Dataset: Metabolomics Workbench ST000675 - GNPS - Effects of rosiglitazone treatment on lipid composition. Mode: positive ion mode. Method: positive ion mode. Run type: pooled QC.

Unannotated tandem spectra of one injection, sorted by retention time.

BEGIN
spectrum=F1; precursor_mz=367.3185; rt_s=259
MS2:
88.1132   5 | 89.1177   3 | 263.0183   3 | 279.1063   3 | 280.0976   17 | 280.1637   3 | 284.1608   3 | 305.0764   3 | 315.9319   3 | 367.3170   100
END

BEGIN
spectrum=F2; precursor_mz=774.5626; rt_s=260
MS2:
124.9996   1 | 184.0730   17 | 185.0756   2 | 309.2838   1 | 633.4858   1 | 633.5201   1 | 756.5540   44 | 774.5565   100
END

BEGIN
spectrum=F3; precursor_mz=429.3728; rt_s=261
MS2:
88.1133   3 | 89.1184   1 | 102.1271   2 | 165.0942   2 | 203.0620   5 | 309.0507   5 | 429.3703   100
END

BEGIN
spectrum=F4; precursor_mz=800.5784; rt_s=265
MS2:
184.0735   22 | 185.0744   1 | 615.5046   3 | 747.5652   2 | 782.5701   88 | 800.5780   100
END

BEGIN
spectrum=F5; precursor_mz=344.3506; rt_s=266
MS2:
98.9860   11 | 152.0643   3 | 174.9901   5 | 215.0268   6 | 233.0317   3 | 251.0002   5 | 327.0107   23 | 327.0781   100 | 327.1964   7 | 344.3506   87
END

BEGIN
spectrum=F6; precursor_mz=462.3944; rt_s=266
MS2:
149.0960   9 | 179.0107   5 | 341.0148   42 | 427.2485   100 | 444.3895   6 | 445.1108   16 | 462.3926   12
END

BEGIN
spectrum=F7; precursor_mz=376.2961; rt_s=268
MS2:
83.0874   5 | 341.2054   10 | 376.2917   100
END

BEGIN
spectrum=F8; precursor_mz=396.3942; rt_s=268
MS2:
59.0638   100 | 117.0679   9 | 133.1039   5 | 163.1410   3 | 292.2644   20 | 321.3060   4 | 338.3553   7 | 396.3941   91
END

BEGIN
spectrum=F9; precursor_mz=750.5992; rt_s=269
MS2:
184.0735   13 | 413.2676   100 | 732.5171   5
END

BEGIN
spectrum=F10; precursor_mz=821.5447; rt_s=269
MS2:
184.0688   3 | 219.1756   9 | 350.1705   34 | 568.3444   21 | 762.4685   3 | 786.4662   4 | 786.4971   45 | 803.5413   3 | 804.5189   9 | 821.5400   100
END

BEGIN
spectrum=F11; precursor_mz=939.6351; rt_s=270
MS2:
133.0827   1 | 227.2012   13 | 309.2776   11 | 319.1818   3 | 485.3860   1 | 931.1122   3 | 931.1424   3 | 939.6410   100
END

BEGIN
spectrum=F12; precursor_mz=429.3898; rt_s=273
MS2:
88.1150   8 | 89.1134   12 | 109.1018   60 | 164.9785   5 | 181.0043   22 | 291.2036   14 | 393.3669   41 | 393.3934   24 | 411.3559   25 | 411.3787   100
END

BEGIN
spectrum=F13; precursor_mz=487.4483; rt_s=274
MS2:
59.0686   18 | 181.1348   8 | 211.1460   3 | 469.3550   100 | 487.4486   7
END

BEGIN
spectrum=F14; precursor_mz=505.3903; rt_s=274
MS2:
305.2097   9 | 333.2444   9 | 385.3435   10 | 389.2995   16 | 403.3611   14 | 417.3650   10 | 417.3793   10 | 427.3559   10 | 445.3788   39 | 505.3895   100
END

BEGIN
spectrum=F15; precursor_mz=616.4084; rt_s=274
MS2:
59.0647   20 | 557.1630   100
END

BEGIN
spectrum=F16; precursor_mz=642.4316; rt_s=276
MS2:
273.2084   2 | 385.3000   2 | 456.1286   3 | 511.1929   4 | 512.1938   6 | 513.1938   14 | 568.2398   3 | 569.2604   11 | 624.3187   5 | 625.3185   100
END

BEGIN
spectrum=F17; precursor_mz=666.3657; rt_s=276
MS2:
223.0540   2 | 271.2058   1 | 279.1141   2 | 335.1796   2 | 433.1533   3 | 453.1252   3 | 509.1859   12 | 565.2471   9 | 621.3102   99 | 666.3677   100
END

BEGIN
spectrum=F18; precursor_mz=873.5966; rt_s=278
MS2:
227.2016   5 | 243.1279   2 | 253.1017   1 | 253.1525   9 | 309.2812   13 | 643.2878   22 | 813.2510   3 | 865.0703   5 | 865.1065   5 | 873.6068   100
END

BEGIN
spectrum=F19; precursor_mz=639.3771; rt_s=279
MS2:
223.0526   6 | 279.1158   5 | 336.1819   7 | 453.1238   5 | 454.1278   10 | 509.1863   16 | 510.1890   33 | 565.2484   7 | 566.2510   34 | 622.3119   100
END

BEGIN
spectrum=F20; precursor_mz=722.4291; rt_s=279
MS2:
102.1287   16 | 223.0513   1 | 279.1127   1 | 335.1787   2 | 433.1575   2 | 453.1252   2 | 509.1864   7 | 565.2443   4 | 621.3097   87 | 722.4238   100
END

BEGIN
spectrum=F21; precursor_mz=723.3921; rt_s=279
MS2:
102.1283   23 | 103.0882   2 | 103.1305   5 | 434.1592   4 | 509.1840   3 | 510.1895   4 | 565.2470   5 | 566.2508   5 | 621.3072   26 | 622.3143   100
END

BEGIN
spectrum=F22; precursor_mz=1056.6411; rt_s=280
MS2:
271.2030   2 | 335.1720   1 | 509.1779   2 | 509.2001   5 | 565.2388   6 | 621.3117   100 | 638.3351   35 | 644.2863   4 | 1056.6288   1 | 1056.6567   10
END

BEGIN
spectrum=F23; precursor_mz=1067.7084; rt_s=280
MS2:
165.0911   16 | 166.0938   3 | 429.3713   12 | 430.3748   13 | 447.3849   8 | 622.3157   4 | 643.2668   3 | 1050.6802   23 | 1050.7136   3 | 1067.6995   100
END

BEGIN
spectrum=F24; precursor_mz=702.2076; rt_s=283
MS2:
223.0631   12 | 266.9990   13 | 281.0519   19 | 341.0180   25 | 355.0702   54 | 371.1012   50 | 429.0884   40 | 445.1199   37 | 667.1744   14 | 702.2115   100
END

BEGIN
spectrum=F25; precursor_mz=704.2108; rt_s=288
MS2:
341.0229   10 | 355.0725   22 | 357.0670   22 | 371.1011   20 | 373.0988   21 | 429.0887   11 | 431.0863   22 | 447.1197   18 | 644.2935   27 | 704.2126   100
END

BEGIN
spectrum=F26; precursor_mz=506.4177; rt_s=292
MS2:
88.1137   93 | 137.0591   16 | 278.2190   15 | 306.2523   15 | 399.1208   16 | 404.3625   28 | 418.3810   64 | 446.3239   26 | 446.3736   100 | 506.4236   85
END

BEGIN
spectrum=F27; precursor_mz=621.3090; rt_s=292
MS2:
223.0534   1 | 279.1164   1 | 321.0261   1 | 335.1764   1 | 377.0920   2 | 453.1270   3 | 509.1853   12 | 535.2376   2 | 565.2484   19 | 621.3125   100
END

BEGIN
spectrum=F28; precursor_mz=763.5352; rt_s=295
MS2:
143.1532   82 | 227.1983   18 | 309.2750   17 | 309.2927   5 | 702.4413   6 | 728.4930   6 | 745.5145   5 | 755.0127   7 | 755.0258   12 | 763.5317   100
END

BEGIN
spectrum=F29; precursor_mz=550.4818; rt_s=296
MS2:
88.1147   100 | 354.3705   12 | 382.1332   28 | 437.1841   13 | 438.1972   92 | 465.3755   14 | 490.2627   33 | 493.2435   19 | 494.2399   41 | 494.2616   46
END

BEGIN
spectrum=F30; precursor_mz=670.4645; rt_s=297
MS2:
105.0694   13 | 119.0875   21 | 239.2468   5 | 385.2922   39 | 519.3741   9 | 625.4048   8 | 635.5139   23 | 653.4264   8 | 653.4514   47 | 670.4684   100
END

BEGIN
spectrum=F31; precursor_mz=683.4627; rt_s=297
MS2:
59.0631   4 | 383.2434   6 | 410.2535   7 | 468.3836   10 | 494.3877   10 | 494.4109   5 | 567.2667   12 | 620.5031   5 | 623.3286   9 | 683.4643   100
END

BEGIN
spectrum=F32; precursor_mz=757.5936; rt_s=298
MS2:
59.0632   6 | 309.2770   6 | 548.4849   6 | 616.5066   8 | 638.4433   11 | 697.5101   11 | 697.5308   13 | 739.5018   14 | 740.4355   22 | 757.5848   100
END

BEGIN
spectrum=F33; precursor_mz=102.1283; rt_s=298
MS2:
57.0736   1 | 58.0690   8 | 60.0487   81 | 60.0839   13 | 61.0657   1 | 72.0846   2 | 74.0993   6 | 84.0833   1 | 102.1295   100
END

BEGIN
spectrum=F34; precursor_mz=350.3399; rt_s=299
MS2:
86.0939   2 | 98.9819   4 | 207.1411   4 | 290.1333   2 | 350.3418   100
END

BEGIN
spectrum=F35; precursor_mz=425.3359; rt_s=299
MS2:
84.0828   7 | 425.3365   100
END

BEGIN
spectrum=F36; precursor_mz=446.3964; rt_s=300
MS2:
107.0885   22 | 139.0740   30 | 164.1112   18 | 165.0576   25 | 165.0898   100 | 290.2898   24 | 308.3098   25 | 428.3676   48 | 428.3918   94 | 429.3642   31
END

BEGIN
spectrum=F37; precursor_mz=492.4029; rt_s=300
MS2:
59.0656   16 | 102.1304   30 | 307.1097   37 | 363.1679   65 | 363.1891   14 | 411.0960   43 | 419.2394   90 | 447.3786   63 | 475.2943   100 | 492.4076   50
END

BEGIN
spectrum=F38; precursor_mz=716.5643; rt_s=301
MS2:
155.1092   16 | 337.2785   24 | 383.2432   88 | 467.3701   100 | 639.4911   14 | 681.5336   30 | 698.4891   12 | 698.5209   15 | 699.5023   9 | 716.5599   25
END

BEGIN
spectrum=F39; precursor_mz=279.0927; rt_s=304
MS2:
98.9764   33 | 121.0306   4 | 149.0226   23 | 158.9950   18 | 159.0310   22 | 183.0354   7 | 201.0473   37 | 219.0184   6 | 219.0525   18 | 279.0919   100
END

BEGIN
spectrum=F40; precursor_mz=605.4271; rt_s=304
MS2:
117.0741   6 | 294.2802   31 | 294.3053   2 | 398.3432   100 | 437.1268   5 | 560.3658   17 | 560.3860   5 | 605.4341   46
END

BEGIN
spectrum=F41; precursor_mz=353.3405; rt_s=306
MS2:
59.0636   21 | 69.0775   100 | 143.1587   24 | 157.1295   17 | 210.1331   39 | 336.2566   12
END

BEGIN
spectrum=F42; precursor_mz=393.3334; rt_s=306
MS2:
71.0918   28 | 149.0235   93 | 150.0293   86 | 151.0295   100 | 168.0360   31 | 227.1361   42 | 268.1854   95 | 281.1664   62 | 292.1690   38 | 310.1777   26
END

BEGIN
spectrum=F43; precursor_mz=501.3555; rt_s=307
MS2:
439.3456   32 | 457.3549   65 | 457.3745   32 | 483.3817   100
END

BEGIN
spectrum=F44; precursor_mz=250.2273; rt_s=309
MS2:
59.0642   4 | 108.0792   10 | 123.0763   5 | 124.0853   38 | 166.1352   76 | 169.0455   6 | 208.1787   82 | 233.1156   5 | 233.1361   7 | 250.2258   100
END

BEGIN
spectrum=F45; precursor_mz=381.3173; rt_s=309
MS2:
214.9868   100 | 260.9523   55
END

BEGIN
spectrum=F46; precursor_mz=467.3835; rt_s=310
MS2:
137.1252   1 | 407.1402   7 | 467.3866   100
END

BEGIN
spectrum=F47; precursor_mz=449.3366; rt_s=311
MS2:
59.0642   100 | 59.0724   21 | 59.0857   7
END

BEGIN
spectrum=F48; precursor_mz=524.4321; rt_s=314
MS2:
131.0873   12 | 159.0249   46 | 159.0827   100 | 160.0198   16 | 160.0849   57 | 216.0856   12 | 254.1274   17 | 311.2646   22 | 489.3958   89 | 524.4260   24
END

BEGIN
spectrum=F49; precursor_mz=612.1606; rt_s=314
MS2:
207.0331   21 | 223.0645   21 | 267.0026   9 | 281.0521   100 | 297.0844   47 | 299.0627   12 | 355.0707   80 | 373.0853   9 | 595.1423   26 | 612.1631   77
END

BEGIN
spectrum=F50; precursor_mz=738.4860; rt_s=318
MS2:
88.1133   6 | 118.1233   1 | 309.2720   1 | 549.4861   24 | 597.4851   5 | 703.5206   4 | 721.4732   2 | 721.4984   4 | 738.4873   100
END

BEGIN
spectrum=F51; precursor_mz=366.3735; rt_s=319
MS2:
88.1137   13 | 95.0893   7 | 163.1460   6 | 201.0423   7 | 264.1389   4 | 279.0911   26 | 279.1078   3 | 324.1919   4 | 349.3386   17 | 366.3731   100
END

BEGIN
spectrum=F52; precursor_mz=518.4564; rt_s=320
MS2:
88.1136   28 | 431.3539   19 | 518.4550   100
END

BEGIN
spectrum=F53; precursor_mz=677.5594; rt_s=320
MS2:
184.0726   31 | 677.5604   100
END

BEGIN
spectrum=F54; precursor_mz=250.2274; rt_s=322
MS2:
59.0651   8 | 124.0859   42 | 166.1317   36 | 208.1811   53 | 232.1868   2 | 233.1836   2 | 250.2282   100
END

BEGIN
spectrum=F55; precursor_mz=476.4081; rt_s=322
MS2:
165.0599   2 | 167.0693   9 | 203.1087   3 | 207.0988   5 | 221.1162   2 | 413.3305   4 | 431.3508   100 | 441.3807   5 | 459.2813   6 | 476.4126   14
END

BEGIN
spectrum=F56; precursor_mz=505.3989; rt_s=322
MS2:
59.0650   100 | 74.0995   16 | 432.3668   25 | 445.0054   38 | 505.3935   96
END

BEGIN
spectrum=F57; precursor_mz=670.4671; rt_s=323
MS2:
119.0865   16 | 267.2697   1 | 385.2892   5 | 413.3293   10 | 519.3616   2 | 519.3775   2 | 533.3858   11 | 653.4388   100 | 670.4637   52
END

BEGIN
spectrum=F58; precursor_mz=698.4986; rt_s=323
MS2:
119.0847   10 | 221.0805   5 | 653.4391   28 | 653.4613   12 | 698.5084   100
END

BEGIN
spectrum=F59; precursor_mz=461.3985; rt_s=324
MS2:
163.0803   10 | 165.0862   6 | 165.1034   3 | 177.0933   17 | 345.2776   9 | 401.3230   20 | 401.3513   10 | 429.3778   50 | 461.3954   100
END

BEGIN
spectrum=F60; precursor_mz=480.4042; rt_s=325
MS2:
69.0699   5 | 139.0851   6 | 177.0924   19 | 399.3561   7 | 403.3684   7 | 417.3503   19 | 445.3750   88 | 463.3565   8 | 463.3828   100 | 480.4053   13
END
